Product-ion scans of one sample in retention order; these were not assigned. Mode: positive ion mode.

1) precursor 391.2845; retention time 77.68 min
279.139; 100
148.954; 93
113.064; 34
166.976; 21
261.135; 16
71.098; 12
373.316; 10
260.326; 3

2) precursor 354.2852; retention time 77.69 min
103.083; 100
175.092; 69
337.265; 32
336.389; 8

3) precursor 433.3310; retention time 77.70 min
289.060; 100
275.119; 94
141.067; 74
127.022; 61
320.919; 53
322.893; 43
85.098; 32
293.141; 26
307.137; 23
148.951; 22
415.324; 19
99.104; 15
318.900; 9
416.322; 8
274.249; 6
210.910; 6
208.857; 6
373.313; 4
321.880; 4
414.326; 4
375.238; 4

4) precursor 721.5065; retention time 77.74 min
184.073; 100
185.077; 16
100.113; 11
292.723; 4
300.225; 4
159.005; 4
116.917; 4
513.531; 4
638.711; 4
681.685; 4
329.379; 3
135.103; 3
691.989; 3
498.719; 3
540.089; 3
341.019; 3
331.935; 3
428.213; 3
222.259; 3
203.889; 3

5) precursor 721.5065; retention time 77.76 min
703.629; 100
661.632; 36
184.050; 32
704.504; 25
702.675; 25
663.439; 17
645.576; 13
685.554; 12
647.523; 11
619.583; 10
622.381; 10
517.245; 9
635.463; 9
664.552; 9
605.487; 9
537.539; 8
515.373; 8
457.419; 8
589.545; 8
623.670; 7
399.166; 7
491.409; 7
676.637; 7
533.400; 7
686.740; 7
658.719; 7
677.697; 6
587.538; 6
440.350; 6
609.514; 6
295.221; 6
363.264; 6
629.541; 6
591.332; 6
595.447; 6
521.367; 6

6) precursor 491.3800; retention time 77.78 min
473.374; 100
435.231; 20
474.373; 19
433.275; 19
431.294; 17
392.284; 13
455.335; 11
391.269; 10
446.397; 9
403.362; 8
449.438; 8
415.299; 7
417.305; 7
483.084; 7
472.390; 6
434.355; 6
123.064; 6
459.498; 5
193.051; 5
255.143; 4
450.163; 4
333.081; 4
447.157; 4
456.235; 4
379.307; 3
429.345; 3
463.480; 3
137.093; 3
432.228; 3
448.197; 3

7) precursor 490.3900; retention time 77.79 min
391.272; 100
472.413; 81
445.393; 44
473.409; 42
430.330; 26
455.340; 17
403.196; 10
432.412; 10
471.450; 9
435.205; 7
402.220; 7
388.461; 6
427.276; 6
474.480; 6
433.380; 5
416.402; 5
137.155; 5
289.271; 5
100.078; 5
149.095; 5
307.233; 5
409.366; 5
155.161; 4
360.400; 4
444.081; 4
109.045; 4
127.094; 4
236.127; 4
439.391; 4
203.194; 4
446.415; 4
404.291; 4
448.266; 4
457.289; 3
318.384; 3
234.116; 3

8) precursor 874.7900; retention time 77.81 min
575.525; 100
601.521; 77
577.532; 53
857.825; 51
603.558; 27
839.758; 8
856.994; 6
576.383; 5

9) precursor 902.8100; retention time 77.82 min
603.534; 100
605.549; 15
601.519; 15
265.253; 11
602.520; 5
95.086; 4
135.117; 4

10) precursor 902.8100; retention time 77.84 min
603.561; 100
885.808; 27
601.542; 15
605.582; 12
602.541; 5
604.485; 4

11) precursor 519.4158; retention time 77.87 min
501.483; 100
502.354; 27
461.385; 20
503.162; 15
474.306; 14
459.383; 14
420.354; 12
445.417; 12
473.442; 8
483.356; 8
431.250; 8
419.442; 7
389.404; 7
500.511; 6
280.912; 6
425.362; 6
443.324; 6
195.006; 5
475.336; 5
460.204; 5
484.270; 5
441.363; 5
151.172; 4
387.255; 4
325.277; 4
157.107; 4
333.332; 4
447.403; 4
371.212; 4
457.377; 3
405.368; 3
463.753; 3
391.348; 3

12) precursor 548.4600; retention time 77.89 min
530.518; 100
531.450; 79
449.365; 62
488.501; 23
418.261; 21
493.073; 21
529.725; 20
448.427; 18
490.496; 18
513.552; 15
503.439; 14
540.221; 13
305.206; 13
475.510; 13
431.340; 11
306.245; 10
460.324; 9
417.410; 9
270.241; 8
506.343; 8
485.472; 8
532.314; 7
474.579; 7
276.864; 7
487.426; 6
512.460; 6
451.657; 6
407.667; 6
348.382; 6
446.465; 6
344.230; 6
221.263; 6
434.346; 5
313.314; 5
123.071; 5
473.278; 5

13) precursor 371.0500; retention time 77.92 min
259.113; 100
328.951; 96
353.188; 46
354.882; 44
128.981; 29
241.075; 27
146.969; 23
195.000; 20
352.300; 15
294.975; 11
311.111; 11
106.093; 6
111.104; 5
312.988; 5
236.987; 5
203.061; 5
283.189; 5
325.240; 4

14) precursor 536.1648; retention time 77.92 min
299.062; 100
281.051; 80
149.045; 55
415.037; 46
344.977; 22
359.029; 16
167.055; 12
221.084; 11
341.018; 11
223.064; 10
100.112; 9
326.966; 7
476.870; 7
417.858; 6
239.095; 5
147.066; 5
225.042; 4

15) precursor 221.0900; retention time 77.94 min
221.088; 100
118.984; 79
161.031; 50
179.041; 18
104.968; 8
116.968; 6
132.999; 5
102.953; 3

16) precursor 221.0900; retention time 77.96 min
203.123; 100
160.979; 29
175.156; 20
165.023; 17
163.095; 16
149.084; 11
179.111; 8
124.905; 8
193.179; 8
177.056; 7
137.029; 6
204.110; 6
59.085; 6
123.114; 6
147.132; 6
109.139; 5
151.157; 5
95.118; 3
139.157; 3
113.089; 3

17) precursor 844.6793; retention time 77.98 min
184.051; 100
826.741; 32
827.831; 11
185.045; 5
573.517; 4
659.692; 4
703.879; 4
786.676; 3

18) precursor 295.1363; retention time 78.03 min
237.038; 100
277.184; 62
235.108; 10
278.240; 8
249.228; 6
123.117; 6
149.159; 6
259.209; 5
179.151; 5
221.101; 4
183.075; 4
238.129; 3
263.229; 3

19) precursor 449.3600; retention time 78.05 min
291.112; 100
290.155; 90
141.041; 68
431.338; 65
142.088; 56
289.114; 38
309.198; 28
308.182; 22
389.358; 12
143.101; 11
391.341; 10
100.062; 9
432.270; 7
403.360; 7
433.190; 7
150.091; 6
307.253; 6
361.294; 5
407.323; 4
413.416; 4
151.099; 4
430.461; 3
149.028; 3
293.204; 3
125.089; 3

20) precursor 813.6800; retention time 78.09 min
184.026; 100
795.738; 33
628.593; 11
184.810; 3

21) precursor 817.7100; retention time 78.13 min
183.972; 100
799.641; 43
184.934; 24
800.665; 11
186.020; 9
757.661; 6
676.692; 4
677.655; 4
759.663; 4
729.607; 3
773.645; 3
632.693; 3
743.705; 3

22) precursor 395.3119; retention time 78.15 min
377.343; 100
359.423; 21
151.048; 18
335.193; 18
378.242; 16
337.223; 13
123.027; 11
251.177; 9
193.202; 8
109.093; 8
125.048; 7
97.120; 7
233.149; 7
307.245; 6
191.200; 6
235.186; 6
137.104; 5
349.238; 5
179.166; 4
165.190; 4
333.361; 4
321.257; 4
319.192; 4
277.233; 4
221.199; 3
207.154; 3
311.300; 3
323.264; 3
249.225; 3
139.052; 3
263.225; 3
317.666; 3

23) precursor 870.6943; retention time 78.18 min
184.019; 100
853.845; 44
852.862; 38
812.326; 18
573.594; 14
852.157; 13
599.585; 8
834.783; 8
575.633; 6
810.767; 5
597.561; 5
813.029; 4
808.904; 4
794.790; 4
502.493; 4
813.847; 4
588.631; 3
184.830; 3
782.821; 3
758.727; 3
556.390; 3
685.773; 3
571.458; 3
724.827; 3

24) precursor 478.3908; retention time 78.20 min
433.256; 100
460.299; 25
461.355; 10
418.461; 5
379.260; 4
434.179; 3

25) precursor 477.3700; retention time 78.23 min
459.394; 100
460.276; 22
419.274; 15
417.398; 14
403.248; 10
441.448; 9
432.397; 6
420.308; 6
415.500; 5
347.264; 5
365.408; 5
421.238; 4
435.410; 4
137.051; 4
305.253; 4
151.080; 4
416.346; 4
434.793; 3
123.053; 3
377.440; 3
289.316; 3
468.972; 3
255.303; 3
211.055; 3

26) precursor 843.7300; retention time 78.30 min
184.059; 100
825.682; 67
826.687; 11
785.759; 8
783.609; 8
807.695; 8
713.597; 5
784.758; 5
781.913; 4

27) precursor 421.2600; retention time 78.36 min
403.359; 100
361.214; 22
404.248; 19
363.271; 15
385.389; 12
309.241; 9
155.106; 9
276.231; 9
333.321; 8
321.222; 8
277.121; 8
295.111; 7
239.213; 6
347.230; 6
123.119; 6
379.437; 6
151.106; 5
291.288; 5
279.165; 4
267.335; 4
221.156; 4
139.144; 4
378.784; 4
404.980; 4
137.113; 3
289.261; 3
365.380; 3
133.117; 3
128.165; 3
364.319; 3

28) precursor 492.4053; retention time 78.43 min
448.365; 100
447.496; 14
475.445; 10

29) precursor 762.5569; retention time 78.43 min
100.112; 100
184.073; 98
551.329; 15
607.392; 12
495.266; 8
185.077; 4

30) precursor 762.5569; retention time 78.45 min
663.440; 100
183.997; 24
744.691; 9
607.339; 7
745.689; 4
664.220; 4

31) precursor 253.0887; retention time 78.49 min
211.040; 100
235.183; 53
195.092; 29
193.059; 16
217.275; 13
207.120; 6
236.142; 6
168.960; 6
151.153; 4
197.162; 4
123.154; 3

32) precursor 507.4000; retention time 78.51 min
462.362; 100
489.364; 72
447.319; 18
461.520; 15
490.348; 13
471.482; 9
450.141; 8
449.367; 8
448.357; 7
407.379; 4
463.241; 3

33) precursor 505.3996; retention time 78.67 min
487.397; 100
445.299; 32
497.043; 29
447.123; 17
417.278; 15
429.312; 13
469.475; 11
488.425; 11
430.351; 10
448.213; 9
372.394; 9
460.430; 9
461.390; 8
269.225; 8
359.283; 8
280.911; 8
174.128; 6
333.118; 6
424.350; 6
371.430; 6
348.098; 6
446.352; 6
441.215; 5
459.355; 5
309.254; 5
179.050; 5
486.506; 5
231.214; 4
239.091; 4
311.179; 4
462.324; 4
282.124; 4
419.429; 4
203.198; 4
151.114; 4
265.002; 4

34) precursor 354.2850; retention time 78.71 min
103.077; 100
175.087; 70
337.208; 33
336.104; 7

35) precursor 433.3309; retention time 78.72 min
289.071; 100
275.101; 91
141.068; 71
320.891; 63
127.067; 53
322.871; 43
293.116; 31
85.104; 29
307.126; 27
415.372; 20
148.930; 19
99.085; 17
416.231; 8
318.919; 8
208.984; 6
210.881; 6
375.023; 5
321.947; 4

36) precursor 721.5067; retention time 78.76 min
184.073; 100
185.077; 18
100.112; 9
676.703; 7
395.387; 5
366.329; 4
167.979; 4
534.756; 4
520.199; 4
238.754; 4
314.913; 4
395.426; 4
135.127; 4
148.071; 4
261.935; 4
102.919; 4

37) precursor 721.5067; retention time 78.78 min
703.625; 100
183.996; 50
661.526; 42
663.600; 31
645.576; 22
591.542; 17
185.031; 17
647.601; 16
702.719; 16
704.778; 15
623.560; 15
461.388; 15
664.749; 15
627.600; 13
633.446; 12
575.508; 12
371.318; 11
677.604; 11
686.145; 10
391.297; 10
676.666; 10
675.613; 9
665.516; 8
511.386; 8
485.316; 8
709.957; 8
517.381; 7
531.559; 7
469.497; 7
335.265; 7
291.099; 7
603.721; 7
505.423; 7
239.138; 7
435.435; 7
483.309; 6

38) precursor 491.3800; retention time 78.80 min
473.342; 100
491.386; 47
431.189; 15
474.408; 15
435.309; 14
433.396; 13
403.212; 10
482.982; 9
392.359; 8
455.385; 7
434.661; 6
391.306; 6
450.056; 5
446.408; 5
417.191; 5
361.241; 5
333.138; 4
415.268; 4
445.315; 4
192.939; 4
449.398; 3
463.464; 3
447.272; 3

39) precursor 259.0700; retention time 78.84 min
241.184; 100
217.132; 47
242.245; 38
203.184; 25
199.190; 18
201.181; 17
227.192; 16
151.176; 16
185.136; 14
216.237; 13
189.193; 12
223.067; 11
213.206; 11
231.236; 11
157.020; 10
175.227; 9
215.173; 8
181.168; 7
186.203; 7
109.100; 7
214.077; 6
204.156; 5
135.047; 5
161.090; 5
177.183; 5
202.112; 5
153.147; 4
139.089; 4
243.171; 3
106.939; 3
142.993; 3
245.229; 3

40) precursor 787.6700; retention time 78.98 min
184.039; 100
769.775; 37
769.116; 5
727.662; 5
633.512; 3
729.599; 3

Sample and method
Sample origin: Mus musculus
MS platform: LTQ Orbitrap Velos
Study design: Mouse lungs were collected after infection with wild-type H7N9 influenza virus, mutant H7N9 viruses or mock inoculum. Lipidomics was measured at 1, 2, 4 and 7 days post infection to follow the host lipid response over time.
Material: lung
Time: 2 days
Method: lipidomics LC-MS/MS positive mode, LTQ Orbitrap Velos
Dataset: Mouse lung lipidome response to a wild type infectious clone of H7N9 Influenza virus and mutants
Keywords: omics, lipidomics, H7N9
